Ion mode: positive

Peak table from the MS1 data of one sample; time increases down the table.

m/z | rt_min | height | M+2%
616.412 | 15.04 | 5.1e1 | -
762.198 | 15.04 | 4.3e1 | -
139.987 | 15.04 | 4.2e1 | -
742.258 | 15.04 | 3.1e1 | -
504.228 | 15.04 | 2.8e1 | -
1266.514 | 15.04 | 2.5e1 | -
385.340 | 15.05 | 5.5e1 | -
1280.484 | 15.05 | 4.9e1 | -
975.543 | 15.05 | 3.6e1 | -
1273.527 | 15.05 | 2.4e1 | -
505.190 | 15.06 | 8.2e1 | -
627.282 | 15.06 | 6.8e1 | -
507.180 | 15.06 | 5.0e1 | -
742.276 | 15.06 | 3.8e1 | -
584.442 | 15.06 | 2.8e1 | -
528.146 | 15.06 | 2.6e1 | -
738.255 | 15.06 | 2.5e1 | -
628.284 | 15.07 | 5.2e1 | -
332.288 | 15.07 | 3.5e1 | -
706.267 | 15.07 | 3.0e1 | -
759.562 | 15.07 | 2.8e1 | -
504.217 | 15.07 | 2.4e1 | -
186.981 | 15.07 | 2.3e1 | -
639.263 | 15.08 | 9.3e1 | -
707.244 | 15.08 | 3.8e1 | -
141.982 | 15.08 | 2.8e1 | -
239.233 | 15.09 | 8.8e1 | -
627.272 | 15.09 | 5.9e1 | -
140.994 | 15.09 | 5.3e1 | -
263.242 | 15.09 | 5.0e1 | -
433.275 | 15.09 | 3.4e1 | -
411.303 | 15.09 | 2.4e1 | -
778.534 | 15.09 | 7.2e1 | 45
785.475 | 15.09 | 5.5e1 | -
113.014 | 15.09 | 3.2e1 | -
223.988 | 15.09 | 2.9e1 | -
607.088 | 15.09 | 2.9e1 | -
757.466 | 15.10 | 4.5e1 | -
359.233 | 15.10 | 4.2e1 | -
570.499 | 15.10 | 2.6e1 | -
391.284 | 15.11 | 3.8e1 | -
101.965 | 15.11 | 3.0e1 | -
371.313 | 15.11 | 2.4e1 | -
634.412 | 15.11 | 2.4e1 | -
583.425 | 15.12 | 6.1e1 | -
785.485 | 15.13 | 6.4e1 | -
637.432 | 15.13 | 5.2e1 | -
190.959 | 15.13 | 2.5e1 | -
467.230 | 15.14 | 8.1e1 | -
732.552 | 15.14 | 5.3e1 | -
605.101 | 15.14 | 4.1e1 | -
145.954 | 15.14 | 3.6e1 | -
585.210 | 15.14 | 3.2e1 | -
191.995 | 15.14 | 4.3e1 | -
631.383 | 15.14 | 3.3e1 | -
284.906 | 15.14 | 3.0e1 | -
754.527 | 15.14 | 3.0e1 | -
755.430 | 15.14 | 2.7e1 | -
752.493 | 15.14 | 2.4e1 | -
495.324 | 15.14 | 2.3e1 | -
633.416 | 15.15 | 4.8e1 | -
141.982 | 15.15 | 2.9e1 | -
736.469 | 15.15 | 2.5e1 | -
505.180 | 15.16 | 9.4e1 | -
111.519 | 15.16 | 5.5e1 | -
715.197 | 15.16 | 4.3e1 | -
716.521 | 15.16 | 4.3e1 | -
657.278 | 15.16 | 3.1e1 | -
269.169 | 15.16 | 2.7e1 | -
678.471 | 15.16 | 2.4e1 | -
480.295 | 15.16 | 2.4e1 | -
736.485 | 15.17 | 3.3e1 | -
897.491 | 15.17 | 2.7e1 | -
637.271 | 15.18 | 3.5e1 | -
282.214 | 15.18 | 2.7e1 | -
758.565 | 15.19 | 5.7e1 | -
633.406 | 15.19 | 5.6e1 | -
263.236 | 15.19 | 4.6e1 | -
641.292 | 15.19 | 4.1e1 | -
631.396 | 15.19 | 2.9e1 | -
624.283 | 15.20 | 8.9e1 | -
691.281 | 15.20 | 3.1e1 | -
706.432 | 15.20 | 3.0e1 | -
507.177 | 15.20 | 4.2e1 | -
571.464 | 15.20 | 4.2e1 | -
188.960 | 15.20 | 3.1e1 | -
149.022 | 15.21 | 7.7e1 | -
668.280 | 15.21 | 7.2e1 | -
601.420 | 15.21 | 4.4e1 | -
759.561 | 15.21 | 3.5e1 | -
619.423 | 15.21 | 3.2e1 | -
617.416 | 15.22 | 7.2e1 | -
103.957 | 15.22 | 4.0e1 | -
740.491 | 15.22 | 3.2e1 | -
503.360 | 15.22 | 2.7e1 | -
357.293 | 15.23 | 8.3e1 | -
101.506 | 15.23 | 5.6e1 | -
715.191 | 15.23 | 4.6e1 | -
706.422 | 15.23 | 3.6e1 | -
660.421 | 15.23 | 2.4e1 | -
